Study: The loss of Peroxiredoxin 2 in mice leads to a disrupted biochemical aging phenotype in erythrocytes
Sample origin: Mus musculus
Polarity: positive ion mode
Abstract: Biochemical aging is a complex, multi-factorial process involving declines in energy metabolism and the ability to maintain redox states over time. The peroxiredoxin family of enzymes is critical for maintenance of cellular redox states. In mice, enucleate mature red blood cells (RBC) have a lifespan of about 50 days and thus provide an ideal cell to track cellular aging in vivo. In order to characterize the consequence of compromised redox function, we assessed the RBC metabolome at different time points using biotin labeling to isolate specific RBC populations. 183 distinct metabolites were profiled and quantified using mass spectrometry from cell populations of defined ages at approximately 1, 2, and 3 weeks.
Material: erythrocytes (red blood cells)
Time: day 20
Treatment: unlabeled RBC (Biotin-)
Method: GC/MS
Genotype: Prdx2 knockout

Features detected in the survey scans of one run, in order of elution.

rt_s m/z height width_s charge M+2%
859 118.2 6.7e4 1 - -
859 311.0 6.4e4 3 - -
859 97.0 1.0e5 1 - -
859 204.3 9.6e4 2 - -
859 67.1 9.3e4 1 - -
859 430.2 8.8e4 2 - -
859 253.0 7.6e4 2 - -
859 205.2 1.3e5 5 - -
859 129.2 9.0e4 6 - -
860 146.2 1.3e5 2 - -
860 299.6 6.6e4 2 - -
860 194.2 8.4e4 2 - -
860 328.0 7.6e4 1 - -
860 89.0 6.9e4 1 - -
861 265.1 1.4e5 4 - -
861 340.4 1.1e5 1 - -
861 253.2 6.8e4 1 - -
861 316.2 6.4e4 1 - -
861 96.2 1.3e5 1 - -
861 103.1 6.9e4 6 - -
861 203.4 6.6e4 1 - -
861 131.1 8.1e4 2 - -
861 179.2 6.7e4 1 - -
861 429.5 1.1e5 2 - -
861 163.2 9.0e4 1 1 -
861 354.6 6.3e4 1 - -
861 401.1 6.3e4 2 - -
862 431.4 6.3e4 2 - -
862 205.5 1.6e5 2 - -
862 59.1 9.6e4 8 - -
863 265.3 1.1e5 4 - -
863 269.1 8.3e4 3 - -
863 116.9 7.6e4 2 - -
863 115.1 6.3e4 1 - -
863 356.9 7.4e4 1 - -
863 97.1 6.8e4 3 - -
864 355.1 1.2e5 3 - -
864 197.2 1.1e5 3 - -
864 133.9 7.2e4 2 - -
864 324.8 1.5e5 3 - -
864 194.2 7.0e4 3 - -
864 149.1 1.2e5 2 - -
864 119.1 1.1e5 1 - -
864 95.6 1.1e5 3 - -
864 431.0 8.4e4 1 - -
864 314.8 6.4e4 3 - -
865 249.1 9.4e4 5 - -
865 266.1 6.5e4 5 - -
865 57.1 7.1e4 1 - -
865 280.5 1.7e5 1 - -
865 135.1 1.3e5 3 - -
866 339.2 7.7e4 3 - -
867 203.1 6.5e4 2 - -
867 72.3 2.2e5 1 - -
867 280.2 1.4e5 3 - -
867 210.2 1.0e5 6 - -
867 129.2 8.4e4 3 - -
868 132.4 9.4e4 7 - -
868 268.2 6.9e4 2 - -
868 430.2 9.6e4 2 - -
868 197.1 9.0e4 3 - -
868 326.7 7.3e4 2 - -
868 71.7 7.3e4 4 - -
868 116.7 7.3e4 1 - -
868 401.1 1.1e5 1 - -
868 69.0 6.9e4 9 - -
868 104.8 6.8e4 2 - -
868 189.2 7.7e4 1 - -
868 194.9 7.5e4 1 - -
869 428.8 1.1e5 2 - -
869 115.0 7.2e4 4 - -
869 203.1 6.8e4 1 - -
869 279.7 6.7e4 3 - -
869 206.0 2.7e5 3 - -
869 163.0 1.4e5 1 1 -
869 95.4 7.8e4 1 - -
869 146.2 9.8e4 4 - -
869 222.2 7.1e4 1 - -
870 221.5 9.3e4 1 - -
870 192.3 8.5e4 2 - -
870 248.8 7.2e4 1 - -
870 145.3 8.4e4 2 - -
870 239.2 8.2e4 2 1 -
870 295.1 6.4e4 1 - -
870 133.1 2.5e5 6 - -
870 72.2 2.1e5 1 - -
870 105.2 7.3e4 2 - -
871 129.2 7.7e4 1 - -
871 399.2 6.5e4 2 - -
872 117.0 6.7e4 5 - -
872 429.1 1.9e5 4 - -
872 148.0 1.3e5 2 - -
872 144.9 7.2e4 1 - -
872 178.1 6.6e4 2 - -
873 267.9 8.4e4 3 - -
873 148.8 7.9e4 2 - -
873 311.2 7.0e4 1 - -
873 71.6 1.0e5 1 - -
873 324.4 6.9e4 2 - -
873 145.5 6.7e4 2 - -
873 502.9 6.7e4 1 - -
874 72.2 2.2e5 1 - -
874 343.1 1.5e5 5 - -
874 340.3 1.2e5 1 - -
874 87.1 7.2e4 4 - -
874 329.1 6.7e4 3 - -
874 279.9 1.2e5 2 - -
874 219.0 7.9e4 2 - -
874 119.1 9.8e4 1 - -
874 134.9 9.0e4 4 - -
874 293.1 7.1e4 1 - -
874 431.2 6.7e4 4 - -
874 283.1 1.9e5 14 - -
874 149.1 1.0e5 1 - -
875 280.3 8.7e4 3 - -
875 131.1 7.8e4 2 - -
875 71.2 7.6e4 3 - -
875 269.1 7.7e4 2 - -
875 315.1 6.3e4 2 - -
875 119.1 8.9e4 1 - -
875 342.8 8.1e4 3 - -
875 196.8 6.9e4 4 - -
876 132.7 1.4e5 3 - -
876 239.2 8.4e4 1 - -
876 96.9 6.5e4 2 - -
876 70.9 9.1e4 1 - -
876 177.0 9.7e4 2 - -
876 118.9 8.1e4 3 - -
876 178.9 7.5e4 2 - -
877 279.5 9.2e4 3 - -
877 284.0 7.0e4 1 - -
877 264.7 9.6e4 2 - -
877 131.3 7.6e4 3 - -
877 102.9 6.9e4 2 - -
877 103.2 6.4e4 2 - -
878 339.5 7.1e4 2 - -
878 91.1 7.2e4 1 - -
878 145.1 6.9e4 4 - -
878 340.5 2.1e5 2 - -
878 121.1 8.8e4 3 - -
878 295.1 6.7e4 2 1 -
878 269.0 8.8e4 1 - -
879 280.4 2.3e5 2 - -
879 220.6 8.1e4 2 - -
879 97.1 7.7e4 5 - -
879 119.1 1.3e5 2 - -
879 354.7 1.0e5 2 - -
879 401.1 7.3e4 5 - -
879 204.2 6.6e4 2 - -
880 356.1 6.8e4 3 - -
880 178.1 6.2e4 3 - -
880 340.5 1.4e5 3 - -
880 415.0 9.8e4 9 - -
880 431.2 7.2e4 3 - -
880 197.2 1.0e5 2 - -
880 430.0 9.1e4 4 - -
880 344.2 6.8e4 1 - -
881 189.1 8.6e4 1 - -
881 146.1 8.5e4 1 - -
881 266.0 9.2e4 4 - -
882 276.9 7.5e4 1 - -
882 250.6 6.3e4 4 - -
883 371.0 8.2e4 2 - -
883 266.5 6.9e4 3 - -
883 357.7 2.5e5 2 - -
883 344.4 1.2e5 2 - -
883 236.5 8.8e4 2 - -
883 451.4 6.4e4 1 - -
883 180.2 2.4e5 2 - -
883 449.5 2.3e5 1 - -
883 86.1 2.1e5 2 - -
883 448.6 1.9e5 1 - -
883 232.3 1.8e5 2 - -
883 372.3 1.4e5 2 - -
883 140.2 1.4e5 2 - -
883 450.5 1.2e5 2 - -
883 288.5 1.1e5 2 - -
883 300.7 9.2e4 1 - -
883 278.3 7.1e4 2 - -
883 356.2 1.5e5 3 - -
883 222.3 1.4e5 2 - -
883 223.2 9.4e4 3 - -
883 316.5 9.1e4 2 - -
884 342.2 2.7e5 3 - -
884 212.2 2.6e5 2 - -
884 251.1 2.1e5 2 - -
884 198.3 2.1e5 2 - -
884 258.2 1.7e5 3 - -
884 455.2 1.1e5 1 - -
884 364.7 1.1e5 2 - -
884 100.1 1.1e5 2 - -
884 252.3 1.1e5 1 - -
884 285.2 1.0e5 1 - -
884 287.7 1.0e5 2 - -
884 295.2 9.4e4 2 - -
884 362.7 8.9e4 1 - -
884 62.0 8.6e4 2 - -
884 347.6 8.2e4 1 - -
884 88.1 8.0e4 2 - -
884 387.3 7.3e4 2 - -
884 402.4 6.9e4 2 - -
884 425.4 6.2e4 1 - -
884 168.2 2.8e5 1 - -
884 324.3 2.7e5 2 - -
884 300.4 2.6e5 1 - -
884 65.1 2.6e5 1 - -
884 253.1 2.5e5 1 - -
884 243.3 2.3e5 2 - -
884 194.2 2.3e5 2 - -
884 244.2 2.3e5 1 - -
884 271.3 2.2e5 1 - -
884 239.2 2.1e5 1 - -
884 314.2 2.1e5 2 - -
884 250.2 2.0e5 2 - -
884 273.0 2.0e5 2 - -
884 350.1 2.0e5 1 - -
884 323.2 1.8e5 2 - -
884 345.4 1.8e5 1 - -
884 60.1 1.6e5 2 - -
884 265.1 1.6e5 4 - -
884 272.2 1.6e5 2 - -
884 315.2 1.5e5 2 - -
884 362.3 1.5e5 1 - -
884 87.1 1.4e5 3 - -
884 225.1 1.3e5 1 - -
884 350.8 1.3e5 2 - -
884 195.9 1.3e5 2 - -
884 312.4 1.3e5 2 - -
884 237.1 1.3e5 2 - -
884 361.2 1.2e5 2 - -
884 363.4 1.2e5 2 - -
884 454.1 1.2e5 1 - -
884 349.2 1.2e5 2 - -
884 289.3 1.2e5 2 - -
884 430.2 1.1e5 3 - -
884 321.5 1.0e5 2 - -
884 226.1 1.0e5 1 - -
884 236.1 1.0e5 2 - -
884 415.4 9.9e4 2 - -
884 297.5 9.8e4 2 - -
884 317.3 9.7e4 2 1 -
884 270.5 9.2e4 1 - -
884 320.8 9.0e4 1 - -
884 431.2 8.8e4 2 - -
884 319.1 8.8e4 1 - -
884 318.1 8.1e4 2 - -
884 294.5 8.0e4 4 - -
884 441.0 7.8e4 2 - -
884 348.3 7.3e4 1 - -
884 296.1 7.3e4 1 - -
884 401.2 7.3e4 4 - -
884 418.5 7.1e4 1 - -
884 224.2 6.9e4 2 - -
884 346.8 6.9e4 2 - -
884 52.1 6.5e4 2 - -
884 242.3 2.3e5 1 - -
884 210.2 1.9e5 2 - -
884 280.4 1.8e5 3 - -
884 284.3 1.7e5 1 - -
884 102.2 1.6e5 1 - -
884 323.9 1.3e5 2 - -
884 272.4 1.3e5 2 - -
884 251.7 1.3e5 1 - -
884 64.4 1.2e5 1 - -
884 240.1 9.1e4 2 - -
884 338.3 7.8e4 3 - -
884 285.4 6.7e4 2 - -
884 319.8 6.4e4 1 - -
884 416.3 6.2e4 2 - -
884 428.7 1.1e5 1 - -
884 279.6 1.1e5 5 - -
884 417.2 6.9e4 2 - -
885 340.0 8.3e4 2 - -
885 269.1 9.7e4 3 - -
885 160.5 7.8e4 1 - -
886 429.1 2.0e5 14 - -
886 324.9 1.6e5 4 - -
886 215.1 9.5e4 1 - -
886 104.5 6.5e4 1 - -
886 190.4 2.0e5 2 - -
886 280.2 1.7e5 2 - -
887 430.2 7.8e4 1 - -
887 204.3 8.1e4 1 - -
888 146.0 1.5e5 3 - -
888 118.7 7.9e4 2 - -
888 132.8 2.2e5 2 - -
888 265.1 1.9e5 1 1 -
888 119.5 7.1e4 1 - -
889 72.2 2.6e5 2 - -
889 203.1 6.8e4 3 - -
889 353.2 6.8e4 2 - -
889 197.2 1.2e5 2 - -
889 195.0 8.8e4 1 - -
889 82.1 7.7e4 1 - -
889 299.1 8.1e4 4 - -
889 269.2 7.9e4 1 - -
890 403.2 8.7e4 2 - -
890 489.3 7.1e4 1 - -
890 326.8 1.1e5 2 - -
890 401.1 8.2e4 2 - -
890 93.1 7.9e4 2 - -
890 128.9 1.0e5 3 - -
890 431.1 7.8e4 1 - -
890 313.2 7.6e4 1 - -
891 146.3 9.2e4 1 - -
891 311.1 6.6e4 1 - -
891 121.2 1.4e5 1 - -
891 324.7 9.4e4 4 - -
891 340.2 7.1e4 5 - -
891 339.3 9.0e4 2 - -
891 190.1 8.8e4 3 - -
891 205.4 1.6e5 3 - -
891 96.8 7.7e4 2 - -
892 299.2 8.6e4 2 - -
892 399.2 7.1e4 4 - -
892 118.7 6.8e4 1 - -
892 204.5 9.4e4 2 - -
893 251.5 8.8e4 2 - -
893 79.2 8.1e4 1 - -
893 503.1 6.9e4 2 - -
893 149.3 1.2e5 1 - -
893 105.1 9.9e4 1 - -
893 356.2 9.1e4 3 - -
894 192.1 1.5e5 11 - -
894 119.0 1.3e5 9 - -
894 189.1 7.6e4 3 - -
894 222.2 6.7e4 4 - -
894 295.0 6.6e4 2 - -
894 223.2 6.6e4 2 - -
894 72.3 2.6e5 1 - -
894 456.2 6.7e4 1 - -
895 268.1 9.4e4 2 - -
895 91.1 7.1e4 3 - -
895 264.5 9.8e4 2 - -
895 163.1 9.5e4 2 - -
895 93.1 6.4e4 7 - -
895 203.1 6.3e4 1 - -
895 205.0 2.2e5 3 - -
895 324.3 6.7e4 2 - -
895 325.0 2.3e5 5 - -
895 248.9 1.1e5 3 - -
895 219.0 7.2e4 2 - -
895 313.1 6.2e4 2 - -
896 415.1 1.1e5 2 - -
896 115.2 7.3e4 3 - -
896 340.0 1.2e5 3 - -
896 210.1 8.2e4 4 - -
896 69.1 7.3e4 1 - -
896 327.4 1.1e5 2 - -
896 192.4 9.6e4 2 - -
897 194.1 1.1e5 6 - -
897 211.2 7.4e4 1 - -
897 71.1 7.1e4 6 - -
897 356.1 9.5e4 6 - -
897 178.9 7.1e4 2 1 -
897 338.2 6.7e4 2 - -
898 178.1 7.3e4 2 - -
898 205.4 1.9e5 3 - -
898 343.1 1.7e5 6 - -
898 295.2 1.1e5 1 - -
898 401.1 7.4e4 4 - -
898 134.1 7.3e4 2 - -
898 339.7 8.6e4 3 - -
898 195.2 6.8e4 4 - -
898 431.1 1.0e5 2 - -
899 249.0 9.5e4 1 - -
899 284.2 7.2e4 2 - -
899 146.2 1.6e5 4 - -
899 250.3 8.3e4 2 - -
899 279.1 7.3e4 5 - -
899 329.0 7.0e4 7 - -
899 354.4 6.8e4 2 - -
899 299.2 6.4e4 3 - -
899 197.2 1.2e5 1 - -
899 253.0 9.7e4 3 - -
899 116.6 7.4e4 1 - -
899 135.3 1.2e5 2 - -
899 203.9 6.7e4 2 - -
900 77.1 8.1e4 2 - -
900 69.1 6.8e4 4 - -
900 72.1 2.0e5 1 - -
900 105.0 1.1e5 2 - -
900 129.1 1.3e5 2 - -
900 163.1 9.0e4 6 - -
900 145.3 8.8e4 4 - -
900 401.3 8.4e4 4 - -
900 67.1 6.3e4 3 - -
901 93.2 9.6e4 3 - -
901 430.1 1.0e5 6 - -
901 204.3 1.0e5 5 - -
902 205.1 1.9e5 10 - -
902 95.2 1.1e5 2 - -
902 265.9 7.4e4 2 - -
902 179.0 8.5e4 2 - -
902 96.8 9.7e4 1 - -
902 223.2 7.3e4 1 - -
902 91.1 6.8e4 2 - -
902 503.2 7.2e4 2 1 -
903 327.1 2.1e5 15 - -
903 326.0 1.6e5 1 - -
